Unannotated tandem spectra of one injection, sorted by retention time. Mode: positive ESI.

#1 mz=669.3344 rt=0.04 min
652.2516[1.000] 295.2917[0.842] 339.8726[0.424] 650.9505[0.152] 277.3116[0.112] 294.3678[0.044]

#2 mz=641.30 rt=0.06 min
624.3053[1.000] 267.2309[0.542] 339.9492[0.224] 623.2546[0.194] 595.1957[0.053] 621.6896[0.052] 572.2664[0.048] 578.6342[0.041]

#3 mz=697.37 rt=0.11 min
323.2839[1.000] 680.2943[0.756] 305.2168[0.252] 340.0423[0.242] 679.0219[0.112] 653.2061[0.059] 249.1212[0.052] 151.0663[0.046] 267.1073[0.046] 512.5590[0.045] 387.2076[0.043] 223.1764[0.041]

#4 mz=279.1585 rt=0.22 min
205.0714[1.000] 149.0495[0.142] 261.1521[0.136] 243.1291[0.052] 123.0675[0.048]

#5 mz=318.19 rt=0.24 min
301.1968[1.000] 156.9552[0.255] 300.2111[0.191] 255.1835[0.135] 283.1252[0.118] 273.1125[0.118] 215.0999[0.117] 101.0870[0.117] 97.0381[0.112] 201.0377[0.095] 110.9722[0.090] 253.0264[0.080] 165.1306[0.079] 167.2136[0.075]

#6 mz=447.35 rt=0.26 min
141.0888[1.000] 289.1733[0.995] 307.1618[0.458] 85.0734[0.357] 99.0489[0.270] 429.2635[0.252] 431.0392[0.177] 430.2515[0.132] 149.0379[0.115] 387.0918[0.072] 306.3331[0.052] 384.2451[0.049] 329.1175[0.049] 393.2950[0.049]

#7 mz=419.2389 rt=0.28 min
401.1981[1.000] 275.0756[0.672] 402.2931[0.656] 127.1647[0.629] 384.2928[0.628] 356.1050[0.389] 360.7923[0.330] 378.7707[0.330] 363.1744[0.328] 85.0297[0.324] 148.9400[0.302] 260.8659[0.297] 358.7791[0.289] 345.0369[0.258]

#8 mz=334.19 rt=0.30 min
112.9488[1.000] 316.0876[0.997] 317.0608[0.913] 289.1275[0.904] 101.1028[0.654] 111.0066[0.434] 274.9183[0.393] 214.8947[0.376] 99.1118[0.372] 245.0892[0.360] 257.0605[0.346] 131.0637[0.313] 149.1111[0.306] 97.0709[0.301]

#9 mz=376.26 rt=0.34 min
331.1737[1.000] 359.2255[0.793] 246.2076[0.458] 313.1025[0.429] 99.0209[0.289] 341.0722[0.279] 169.0854[0.255] 285.1430[0.194] 295.3194[0.172] 113.1011[0.150] 316.2229[0.149] 111.1186[0.145] 271.2579[0.138] 273.1663[0.132]

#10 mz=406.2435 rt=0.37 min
343.0775[1.000] 361.2054[0.930] 276.1335[0.791] 388.2363[0.594] 389.2202[0.567] 99.0178[0.309] 187.1888[0.303] 123.1135[0.283] 325.2460[0.281] 318.3719[0.167] 157.0865[0.163] 155.0864[0.150] 391.0621[0.150] 139.1801[0.149]

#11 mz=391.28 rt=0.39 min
149.0019[1.000] 279.1448[0.854] 113.1061[0.324] 373.2786[0.272] 166.9869[0.238] 328.3008[0.120] 261.1364[0.109] 345.6626[0.082] 331.2127[0.079] 139.0069[0.065] 355.2411[0.061] 333.3248[0.060] 251.2394[0.050] 374.1419[0.048]

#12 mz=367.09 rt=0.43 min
308.9988[1.000] 340.0102[0.439] 349.3878[0.150] 307.0992[0.057]

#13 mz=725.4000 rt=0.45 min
351.3590[1.000] 708.4681[0.430] 333.2639[0.334] 693.3450[0.262] 340.1930[0.257] 707.5879[0.234] 353.0878[0.211] 479.3400[0.185] 682.4436[0.181] 619.3931[0.169] 539.6906[0.169] 540.5334[0.164] 289.2385[0.147] 681.7641[0.146]

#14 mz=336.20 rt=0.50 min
318.3643[1.000] 319.2499[0.977] 301.2108[0.857] 103.0669[0.349] 239.2635[0.348] 101.0970[0.314] 89.1119[0.241] 115.0984[0.230] 81.0867[0.219] 159.0989[0.215] 291.1848[0.209] 202.7729[0.178] 305.0573[0.173] 99.0353[0.158]

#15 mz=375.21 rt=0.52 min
293.2209[1.000] 358.2509[0.693] 302.2248[0.354] 357.1402[0.344] 339.3970[0.142] 330.2594[0.114] 315.0357[0.110] 301.1102[0.097] 246.9870[0.084] 209.0766[0.083] 292.3185[0.083] 263.1672[0.082] 312.2316[0.080] 287.1369[0.074]

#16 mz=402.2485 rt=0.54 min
385.3293[1.000] 358.2955[0.574] 384.4739[0.405] 367.3808[0.363] 326.2669[0.301] 212.9715[0.289] 340.2450[0.277] 371.2435[0.271] 211.0786[0.259] 329.1413[0.256] 273.1627[0.251] 359.4210[0.249] 197.2177[0.240] 345.1520[0.234]

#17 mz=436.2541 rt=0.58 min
391.3162[1.000] 419.2701[0.443] 418.3488[0.404] 373.2875[0.239] 376.7333[0.224] 157.0818[0.200] 123.1231[0.176] 375.1665[0.132] 141.1758[0.130] 393.1859[0.125] 232.1524[0.118] 99.1010[0.118] 344.9364[0.116] 263.0749[0.115]

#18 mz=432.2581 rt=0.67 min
415.1305[1.000] 416.2411[0.897] 388.1352[0.343] 127.1511[0.309] 320.9902[0.271] 141.1098[0.261] 387.3412[0.245] 289.1486[0.228] 275.1123[0.227] 345.2287[0.200] 373.1501[0.181] 370.2811[0.179] 335.1936[0.174] 389.1672[0.150]

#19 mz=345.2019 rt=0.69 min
329.2152[1.000] 301.2237[0.258] 283.2928[0.223] 302.9683[0.155] 183.1313[0.155] 113.0072[0.146] 295.1909[0.139] 311.2785[0.105] 318.2045[0.096] 272.1694[0.085] 286.0831[0.085] 298.2335[0.082] 227.2180[0.064] 247.1045[0.061]

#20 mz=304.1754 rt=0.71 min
287.1540[1.000] 286.1639[0.170] 183.2111[0.140] 269.1429[0.130] 241.2350[0.119] 99.1312[0.103] 169.1437[0.102] 259.1578[0.081] 149.0415[0.075] 184.2311[0.066] 285.1795[0.059] 139.1351[0.059] 167.9631[0.053] 179.1544[0.052]

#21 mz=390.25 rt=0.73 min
373.1500[1.000] 345.1042[0.496] 260.1069[0.323] 327.2794[0.311] 372.0510[0.281] 169.1482[0.246] 123.1107[0.232] 308.9966[0.186] 355.3323[0.170] 313.1158[0.170] 285.2998[0.130] 373.8600[0.127] 306.2028[0.120] 209.0354[0.116]

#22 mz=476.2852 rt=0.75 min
459.1341[1.000] 460.2763[0.791] 441.3938[0.449] 432.3893[0.214] 334.7271[0.201] 183.2154[0.199] 442.2539[0.184] 419.4923[0.182] 414.2810[0.179] 347.3583[0.176] 330.2222[0.175] 343.1937[0.174] 211.1247[0.164] 416.8350[0.163]

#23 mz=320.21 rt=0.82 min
303.1293[1.000] 302.1871[0.342] 257.1845[0.246] 285.2707[0.190] 97.1295[0.170] 123.1528[0.117] 267.2728[0.113] 115.1349[0.109] 253.0193[0.104] 277.2410[0.099] 275.3370[0.092] 154.9945[0.086] 245.0829[0.085] 231.8327[0.082]

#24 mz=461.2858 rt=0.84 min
443.0718[1.000] 444.1617[0.541] 303.2290[0.291] 289.1821[0.285] 403.1356[0.238] 329.8963[0.234] 401.0907[0.211] 307.1609[0.209] 155.1728[0.202] 331.1558[0.191] 149.0675[0.189] 373.0798[0.183] 425.2597[0.157] 387.2015[0.150]

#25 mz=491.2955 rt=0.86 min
473.0322[1.000] 474.2722[0.348] 391.0269[0.273] 393.1379[0.261] 361.0929[0.225] 455.7620[0.210] 446.2784[0.188] 362.8654[0.180] 246.0049[0.179] 433.4190[0.158] 430.8308[0.148] 347.0106[0.130] 447.0121[0.130] 410.7108[0.124]

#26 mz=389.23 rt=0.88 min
372.2990[1.000] 371.2296[0.730] 327.2725[0.314] 344.0389[0.307] 328.4076[0.218] 326.2263[0.188] 347.8770[0.161] 269.1933[0.155] 354.3316[0.155] 239.2191[0.137] 279.0682[0.121] 361.2308[0.116] 343.2917[0.113] 332.9540[0.111]

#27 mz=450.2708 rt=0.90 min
432.1044[1.000] 415.2653[0.777] 433.1003[0.632] 97.0989[0.431] 101.1001[0.355] 433.8416[0.336] 215.2469[0.281] 390.1312[0.256] 428.0864[0.222] 141.1725[0.213] 405.2931[0.206] 157.0835[0.192] 181.1353[0.173] 394.3570[0.172]

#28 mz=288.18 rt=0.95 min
106.0668[1.000] 271.0949[0.881] 227.2456[0.329] 123.0597[0.315] 270.0838[0.281] 253.1356[0.197] 111.1027[0.123] 237.2675[0.071] 157.1760[0.063] 243.1360[0.062] 228.1712[0.061] 245.1581[0.059] 175.2154[0.059] 121.1294[0.055]

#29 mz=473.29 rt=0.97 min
417.3546[1.000] 456.1988[0.457] 455.1416[0.181] 429.2106[0.157] 361.2222[0.090] 437.3046[0.082] 374.9892[0.077] 181.2020[0.061] 428.2621[0.061] 210.8953[0.053] 383.1772[0.050] 457.3808[0.048] 269.1727[0.048] 343.3757[0.048]

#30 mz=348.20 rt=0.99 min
331.2520[1.000] 303.2633[0.366] 330.2320[0.225] 285.9363[0.179] 314.2675[0.164] 285.2387[0.161] 312.2152[0.145] 157.0554[0.143] 241.0039[0.125] 191.1945[0.124] 220.2655[0.121] 249.1980[0.119] 266.8921[0.118] 289.9331[0.114]

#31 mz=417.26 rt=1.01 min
399.1040[1.000] 400.3506[0.623] 257.1735[0.204] 343.3344[0.195] 356.8303[0.185] 328.9757[0.180] 371.7035[0.175] 389.0886[0.159] 259.1738[0.150] 283.1664[0.131] 373.9265[0.129] 355.1554[0.129] 359.1232[0.125] 297.0479[0.122]

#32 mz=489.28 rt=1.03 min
472.3465[1.000] 429.0302[0.882] 473.0823[0.332] 390.9579[0.304] 426.2931[0.293] 471.1862[0.222] 359.0378[0.219] 267.0782[0.207] 405.2458[0.184] 454.1243[0.173] 433.4021[0.169] 480.8739[0.165] 123.0786[0.134] 281.0398[0.133]

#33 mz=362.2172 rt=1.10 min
345.1986[1.000] 97.1310[0.201] 123.0753[0.189] 344.3631[0.157] 327.2157[0.150] 113.1136[0.111] 157.0586[0.110] 215.0443[0.106] 115.0611[0.085] 99.1112[0.076] 231.1229[0.070] 317.0580[0.070] 232.0915[0.061] 299.0685[0.054]

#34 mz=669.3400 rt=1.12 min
295.2620[1.000] 652.3115[0.952] 651.0283[0.447] 339.8642[0.351] 609.0585[0.109] 277.2523[0.103] 639.3992[0.098] 523.2007[0.097] 634.3719[0.090] 609.9147[0.086] 497.3156[0.085] 381.0557[0.079] 479.3047[0.077] 379.7567[0.075]

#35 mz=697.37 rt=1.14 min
323.2966[1.000] 680.4150[0.725] 679.4326[0.343] 340.1342[0.159] 305.2890[0.153] 637.2493[0.109] 453.3430[0.093] 663.5363[0.087] 599.3589[0.075] 639.6832[0.069] 550.8485[0.066] 677.7319[0.062] 614.0777[0.062] 603.4150[0.061]

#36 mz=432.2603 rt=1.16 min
415.1939[1.000] 414.2381[0.211] 397.2526[0.185] 369.1269[0.121] 387.3799[0.107] 321.0080[0.089] 171.1100[0.084] 111.1403[0.074] 123.1143[0.070] 381.1464[0.063] 127.1663[0.059] 355.1635[0.059] 357.1928[0.057] 242.2076[0.056]

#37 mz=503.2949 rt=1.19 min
486.5327[1.000] 485.7430[0.902] 459.2328[0.587] 415.1324[0.520] 281.0222[0.454] 484.8209[0.422] 440.5041[0.401] 445.4571[0.398] 305.0274[0.384] 444.1961[0.373] 313.3506[0.362] 416.3629[0.357] 456.7450[0.310] 179.1561[0.302]

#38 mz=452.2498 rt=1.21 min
434.1816[1.000] 435.2682[0.526] 113.1219[0.361] 392.4265[0.189] 389.1887[0.188] 238.1987[0.178] 433.1193[0.166] 99.0856[0.158] 415.7560[0.156] 157.1195[0.148] 364.2075[0.145] 323.3799[0.136] 131.1497[0.123] 164.1914[0.122]

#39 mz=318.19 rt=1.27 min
301.2700[1.000] 157.1215[0.248] 98.9792[0.184] 113.1347[0.167] 255.2610[0.135] 169.1393[0.080] 109.1064[0.078] 276.8976[0.071] 215.1339[0.070] 273.2141[0.065] 164.9565[0.062] 155.0640[0.062] 95.0202[0.059] 283.0250[0.058]

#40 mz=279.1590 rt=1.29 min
205.0693[1.000] 261.1378[0.271] 149.1295[0.208] 221.0368[0.042]

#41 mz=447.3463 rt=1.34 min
289.1412[1.000] 141.1077[0.808] 307.2481[0.297] 431.2362[0.171] 430.2343[0.147] 429.0485[0.123] 149.0235[0.053]

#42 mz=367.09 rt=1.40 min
309.0142[1.000] 349.3040[0.311] 340.0842[0.291] 307.1677[0.102] 331.3561[0.099] 321.3529[0.061] 237.2957[0.043] 209.1685[0.041]

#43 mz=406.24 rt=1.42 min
389.2412[1.000] 371.2749[0.360] 276.2123[0.358] 388.2417[0.312] 361.0492[0.258] 343.2585[0.205] 187.2148[0.176] 347.2100[0.159] 201.2428[0.112] 167.0909[0.104] 274.0708[0.099] 157.0724[0.099] 121.0874[0.098] 350.2467[0.098]

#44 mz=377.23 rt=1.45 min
322.0566[1.000] 95.9507[0.971] 264.8702[0.882] 187.0508[0.829] 186.1903[0.802] 159.1491[0.792] 187.2315[0.777]

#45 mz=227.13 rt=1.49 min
169.1311[1.000] 209.1578[0.570] 191.1140[0.347] 181.1569[0.161] 167.1924[0.080]

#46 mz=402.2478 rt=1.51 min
385.2379[1.000] 339.1480[0.312] 367.2394[0.260] 357.2032[0.223] 325.3242[0.167] 297.2020[0.166] 366.3254[0.110] 185.1101[0.098] 356.1213[0.087] 386.0241[0.079] 314.0360[0.073] 261.2635[0.070] 197.2383[0.068] 344.1486[0.068]

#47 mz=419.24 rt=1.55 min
401.1542[1.000] 383.7865[0.444] 402.3885[0.377] 275.2018[0.250] 374.1805[0.228] 357.2444[0.220] 361.0840[0.217] 289.1810[0.216] 227.2396[0.179] 124.0533[0.179] 356.3088[0.179] 199.2318[0.153] 141.0543[0.151] 391.4436[0.146]

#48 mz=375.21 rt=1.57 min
357.2120[1.000] 358.3583[0.855] 270.2784[0.279] 255.0831[0.249] 333.1420[0.232] 317.2046[0.190] 316.1704[0.175] 293.1471[0.174] 331.3404[0.165] 298.9071[0.158] 347.2675[0.156] 313.1754[0.142] 301.2359[0.127] 329.3179[0.122]

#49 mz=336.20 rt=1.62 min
318.2235[1.000] 319.1728[0.471] 276.1299[0.240] 131.1194[0.204] 220.2052[0.195] 301.1078[0.162] 233.0763[0.148] 266.1806[0.137] 273.3219[0.116] 113.0761[0.109] 248.1832[0.094] 245.0567[0.089] 223.0611[0.077] 291.2067[0.077]

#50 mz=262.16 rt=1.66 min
245.1992[1.000] 227.1383[0.510] 199.1855[0.276] 244.1910[0.249] 221.0993[0.157] 164.9935[0.107] 218.8602[0.107] 203.1960[0.100] 234.1324[0.078] 185.1245[0.076] 236.0388[0.070] 189.1935[0.044] 112.1137[0.040]

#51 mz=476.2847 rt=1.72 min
459.2219[1.000] 460.3276[0.416] 441.2729[0.315] 417.1649[0.310] 432.2687[0.227] 442.3225[0.167] 347.2505[0.153] 141.0381[0.125] 392.2549[0.122] 321.0985[0.108] 446.9392[0.104] 151.1782[0.100] 434.3770[0.097] 400.2836[0.090]

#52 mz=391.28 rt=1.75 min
149.0262[1.000] 279.1383[0.866] 167.0376[0.344] 373.1951[0.227] 374.3146[0.170] 331.2065[0.137] 71.0638[0.131] 261.1848[0.111] 346.3740[0.061] 347.0822[0.059] 289.2248[0.049] 317.2549[0.040]

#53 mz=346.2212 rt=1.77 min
329.1894[1.000] 311.1503[0.264] 301.1770[0.247] 269.2233[0.128] 99.1067[0.109] 302.9559[0.091] 180.1682[0.088] 113.0611[0.081] 123.1302[0.066] 239.1709[0.058] 310.2282[0.051] 238.2954[0.049] 320.9496[0.045] 312.2797[0.045]

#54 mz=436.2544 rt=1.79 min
418.3063[1.000] 419.2509[0.719] 391.3025[0.412] 401.0690[0.317] 377.0497[0.242] 123.0447[0.177] 306.3166[0.165] 355.0334[0.163] 139.1848[0.160] 140.9948[0.157] 99.0543[0.135] 393.9367[0.133] 279.1515[0.131] 208.8746[0.125]

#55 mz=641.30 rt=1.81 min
624.4425[1.000] 267.3293[0.630] 623.7787[0.524] 339.9677[0.487] 622.9910[0.445] 251.2134[0.217] 570.7670[0.193] 249.2917[0.177] 597.6566[0.168] 471.3455[0.159] 495.4391[0.134] 294.1271[0.125] 545.0416[0.118] 469.6590[0.115]

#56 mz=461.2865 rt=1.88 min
443.3152[1.000] 289.0891[0.756] 331.1460[0.516] 444.2265[0.445] 416.1884[0.330] 155.0555[0.319] 321.2331[0.304] 303.3664[0.267] 307.3794[0.210] 255.2744[0.178] 302.7606[0.177] 434.2718[0.161] 403.1485[0.160] 269.1130[0.141]

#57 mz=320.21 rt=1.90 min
303.1686[1.000] 285.0774[0.363] 275.0923[0.188] 99.0733[0.180] 302.0933[0.140] 115.1241[0.112] 257.3150[0.107] 169.1702[0.106] 278.8352[0.103] 113.0986[0.098] 245.2112[0.094] 125.0828[0.091] 201.1345[0.090] 292.3326[0.089]

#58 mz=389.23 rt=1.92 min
371.3341[1.000] 372.3378[0.626] 326.1453[0.232] 223.0075[0.175] 227.1781[0.157] 354.0357[0.156] 301.2959[0.115] 345.2906[0.103] 107.0949[0.095] 158.9763[0.083] 225.1499[0.083] 242.8401[0.078] 346.0576[0.076] 343.3042[0.072]

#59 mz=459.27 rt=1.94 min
442.2256[1.000] 441.1120[0.794] 329.2680[0.241] 399.1500[0.206] 403.4026[0.206] 269.1766[0.178] 396.1819[0.177] 371.0910[0.167] 122.9625[0.166] 414.4844[0.145] 361.1005[0.142] 385.3782[0.127] 415.4023[0.110] 402.7480[0.107]

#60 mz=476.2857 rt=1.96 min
459.3523[1.000] 458.7031[0.396] 346.2273[0.192] 441.3084[0.179] 416.1794[0.164] 440.5049[0.150] 402.3141[0.134] 413.1066[0.126] 113.0567[0.113] 457.8144[0.105] 420.2279[0.104] 122.9811[0.100] 431.2264[0.096] 243.2026[0.087]

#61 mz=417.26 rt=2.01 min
400.3018[1.000] 399.2338[0.914] 381.3929[0.408] 329.1426[0.393] 297.1839[0.300] 241.0974[0.297] 382.3922[0.281] 372.3273[0.276] 136.0897[0.254] 357.0123[0.244] 295.0542[0.200] 361.3024[0.184] 351.0818[0.159] 389.4662[0.144]

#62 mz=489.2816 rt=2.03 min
472.1960[1.000] 471.1259[0.908] 445.1472[0.497] 403.3015[0.477] 391.1338[0.421] 453.2465[0.384] 426.3064[0.381] 211.2180[0.358] 454.3390[0.344] 480.8004[0.333] 415.1719[0.299] 320.1886[0.290] 442.1632[0.281] 283.1418[0.262]

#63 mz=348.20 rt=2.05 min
313.0960[1.000] 331.1882[0.883] 330.2374[0.673] 302.8883[0.581] 285.2139[0.388] 160.0798[0.380] 93.1092[0.328] 169.1240[0.238] 284.1647[0.221] 177.2297[0.216] 273.0104[0.197] 85.0034[0.184] 123.1526[0.177] 312.3537[0.161]

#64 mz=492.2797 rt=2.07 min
475.0764[1.000] 476.0395[0.284] 435.1827[0.168] 433.1120[0.156] 448.3885[0.109] 458.0469[0.101] 303.1989[0.095] 123.0637[0.091] 389.3152[0.075] 461.3884[0.072] 349.1064[0.070] 449.1368[0.070] 183.1281[0.063] 463.4615[0.063]

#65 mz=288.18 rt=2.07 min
106.0861[1.000] 227.2006[0.350] 199.1501[0.052] 113.0603[0.049] 198.8298[0.044] 220.9423[0.044] 135.0061[0.043] 211.0163[0.042]

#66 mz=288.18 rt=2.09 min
271.1176[1.000] 123.1321[0.452] 227.2605[0.384] 225.2585[0.234] 253.2303[0.233] 109.0907[0.108] 243.2255[0.103] 272.0001[0.102] 242.2102[0.072] 213.1089[0.065] 157.0861[0.062] 228.2506[0.062] 279.7033[0.053] 215.8643[0.046]

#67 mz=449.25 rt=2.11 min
431.3103[1.000] 432.3149[0.727] 391.3802[0.516] 290.0953[0.424] 414.3526[0.349] 405.1629[0.280] 386.2573[0.256] 123.1019[0.241] 413.2639[0.238] 309.1846[0.233] 433.1722[0.224] 319.2533[0.216] 99.0347[0.201] 374.1358[0.200]

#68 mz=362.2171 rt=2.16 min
345.1734[1.000] 97.0921[0.380] 344.4005[0.234] 299.1073[0.234] 232.1024[0.172] 113.0562[0.165] 99.0675[0.158] 123.1094[0.152] 295.1852[0.136] 317.1615[0.125] 115.1161[0.124] 141.0861[0.103] 205.2090[0.097] 327.2089[0.087]

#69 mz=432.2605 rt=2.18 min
416.3236[1.000] 415.1823[0.744] 388.4279[0.511] 289.1799[0.447] 373.0030[0.413] 320.9698[0.308] 275.1618[0.260] 370.3085[0.240] 369.2432[0.237] 318.9922[0.225] 307.3453[0.212] 417.1733[0.209] 390.0255[0.182] 398.3420[0.177]

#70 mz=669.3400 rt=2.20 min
652.2087[1.000] 340.0343[0.312] 651.0377[0.147] 407.3271[0.113] 370.3838[0.084] 611.1555[0.078] 329.1944[0.076] 613.5855[0.068] 491.2029[0.062] 296.1950[0.061] 311.3411[0.061] 294.1863[0.056] 237.1223[0.056] 595.2516[0.056]

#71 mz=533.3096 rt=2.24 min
515.5175[1.000] 516.4854[0.539] 525.1153[0.529] 360.3582[0.392] 413.3306[0.328] 435.1094[0.319] 489.0822[0.302] 487.2508[0.300] 480.9091[0.297] 496.9700[0.291] 471.0284[0.287] 470.2176[0.267] 371.0883[0.257] 391.4463[0.256]

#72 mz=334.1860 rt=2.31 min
317.2471[1.000] 97.1266[0.534] 171.2229[0.515] 101.0117[0.436] 114.8957[0.376] 167.1646[0.331] 271.2508[0.298] 298.3348[0.265] 113.0968[0.236] 141.1852[0.230] 99.0748[0.132] 121.0894[0.118] 230.1827[0.103] 299.2618[0.103]

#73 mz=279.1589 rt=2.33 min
205.0980[1.000] 261.1967[0.319] 149.0668[0.206] 221.1323[0.057] 243.2418[0.056] 219.0429[0.054] 167.1411[0.047]

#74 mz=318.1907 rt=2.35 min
301.1089[1.000] 283.1325[0.207] 157.1379[0.205] 273.2461[0.137] 300.0754[0.136] 99.1323[0.125] 97.0965[0.123] 113.0766[0.111] 243.1730[0.088] 123.1223[0.080] 141.1387[0.057] 111.0622[0.057] 165.1725[0.057] 127.1140[0.055]

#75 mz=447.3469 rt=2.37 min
289.0858[1.000] 141.1520[0.660] 307.1428[0.228] 429.1796[0.168] 431.0712[0.110] 149.0060[0.104] 430.1435[0.099] 99.1386[0.091] 388.0450[0.045]

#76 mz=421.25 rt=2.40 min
403.1157[1.000] 376.2549[0.828] 322.8162[0.117] 404.2294[0.104] 324.1563[0.088] 281.0056[0.079] 349.0871[0.071] 303.3471[0.070] 226.1669[0.065] 188.8865[0.059] 386.2491[0.058] 115.1360[0.057] 267.2838[0.056] 371.1944[0.055]

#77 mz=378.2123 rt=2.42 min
361.2767[1.000] 319.0411[0.447] 334.9385[0.388] 333.2811[0.231] 287.2379[0.191] 301.2442[0.190] 321.1949[0.180] 263.1277[0.176] 291.1957[0.170] 115.0917[0.170] 317.0763[0.168] 370.1004[0.160] 235.2080[0.139] 91.0788[0.130]

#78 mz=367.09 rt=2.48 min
309.0876[1.000] 340.1145[0.310] 349.2042[0.228] 349.9570[0.118] 307.1399[0.084] 321.1784[0.062] 339.4190[0.055] 331.3539[0.054] 123.0971[0.042] 293.1341[0.041]

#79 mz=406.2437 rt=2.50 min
389.2461[1.000] 388.2474[0.634] 343.1437[0.452] 276.2551[0.420] 157.1405[0.186] 361.0872[0.151] 241.1277[0.143] 187.2068[0.142] 99.1257[0.134] 378.2156[0.132] 274.1701[0.131] 101.0951[0.130] 95.1192[0.129] 110.9597[0.124]

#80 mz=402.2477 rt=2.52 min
385.1443[1.000] 386.2670[0.613] 343.1351[0.226] 358.1841[0.182] 326.3183[0.142] 359.2307[0.133] 346.1061[0.123] 271.2988[0.112] 283.1433[0.111] 305.0898[0.107] 329.2485[0.104] 311.2646[0.099] 109.1251[0.092] 319.0086[0.086]

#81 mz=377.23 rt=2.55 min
359.0855[1.000] 360.0564[0.355] 278.8854[0.303] 342.3361[0.125] 332.1790[0.108] 276.8731[0.106] 317.3401[0.096] 142.9935[0.089] 157.0426[0.083] 123.1417[0.080] 360.9586[0.077] 286.9597[0.073] 155.9124[0.069] 249.2088[0.067]

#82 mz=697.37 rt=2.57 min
680.5060[1.000] 679.8419[0.406] 598.9965[0.261] 340.0743[0.259] 305.2480[0.158] 509.4568[0.130] 617.1258[0.123] 368.2516[0.122] 453.3352[0.121] 678.6529[0.121] 549.2897[0.109] 668.7385[0.105] 661.9312[0.103] 598.1349[0.091]

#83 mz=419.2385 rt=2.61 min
401.2012[1.000] 402.2628[0.812] 275.2268[0.400] 363.2858[0.240] 337.7838[0.216] 384.3052[0.212] 356.2990[0.174] 359.2668[0.160] 383.3887[0.159] 165.1843[0.141] 320.6670[0.130] 251.2884[0.123] 409.1833[0.107] 317.7941[0.104]

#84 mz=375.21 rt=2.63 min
357.2438[1.000] 358.3059[0.778] 330.2905[0.389] 293.2293[0.343] 315.0324[0.300] 295.1581[0.198] 340.2956[0.186] 277.0900[0.176] 312.2813[0.174] 236.8276[0.165] 171.9653[0.161] 240.1852[0.136] 187.1733[0.123] 329.3131[0.116]

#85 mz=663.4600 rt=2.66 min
551.3289[1.000] 495.2658[0.622] 607.3911[0.482] 663.4510[0.110] 439.2013[0.044]

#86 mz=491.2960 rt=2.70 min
474.3786[1.000] 475.2645[0.895] 483.6833[0.551] 432.1576[0.111] 457.2687[0.096] 390.2449[0.078] 484.4482[0.071] 433.9447[0.065] 460.2624[0.064] 456.2577[0.060] 391.3604[0.060] 291.9369[0.056] 429.4254[0.048] 224.0976[0.047]

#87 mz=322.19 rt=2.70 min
220.1081[1.000] 304.1670[0.830] 238.1186[0.187] 193.1381[0.068]

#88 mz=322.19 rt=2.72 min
304.1955[1.000] 220.1144[0.555] 305.1611[0.352] 239.1194[0.256] 221.2374[0.112] 193.1707[0.112] 276.3035[0.088] 287.1352[0.085] 294.1629[0.073] 303.3042[0.066] 278.2353[0.064] 260.2598[0.043]

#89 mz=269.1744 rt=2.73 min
209.1537[1.000] 165.1639[0.688] 269.1748[0.558] 163.1482[0.394] 109.1011[0.362] 251.1644[0.308] 123.1168[0.265] 233.1537[0.238] 205.1589[0.218] 153.0912[0.216] 95.0853[0.192] 139.0755[0.180] 151.1481[0.172] 181.1586[0.156]

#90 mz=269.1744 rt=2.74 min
251.1436[1.000] 233.1506[0.362] 205.1602[0.148] 209.1529[0.143] 223.1741[0.118] 207.1821[0.076] 189.1657[0.067] 181.1325[0.052] 151.1367[0.043] 179.1577[0.043]

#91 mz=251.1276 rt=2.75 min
233.1176[1.000] 205.1227[0.664] 149.0599[0.416]

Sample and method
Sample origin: Homo sapiens
Mass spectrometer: LTQ Orbitrap Velos
Extract: MPLEx chloroform phase (lipids)
Method: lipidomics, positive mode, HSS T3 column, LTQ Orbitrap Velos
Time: 48 h
Treatment: icMERS-CoV infection
Material: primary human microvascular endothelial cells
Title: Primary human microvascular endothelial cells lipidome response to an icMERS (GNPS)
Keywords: omics, lipidomics, MERS-CoV
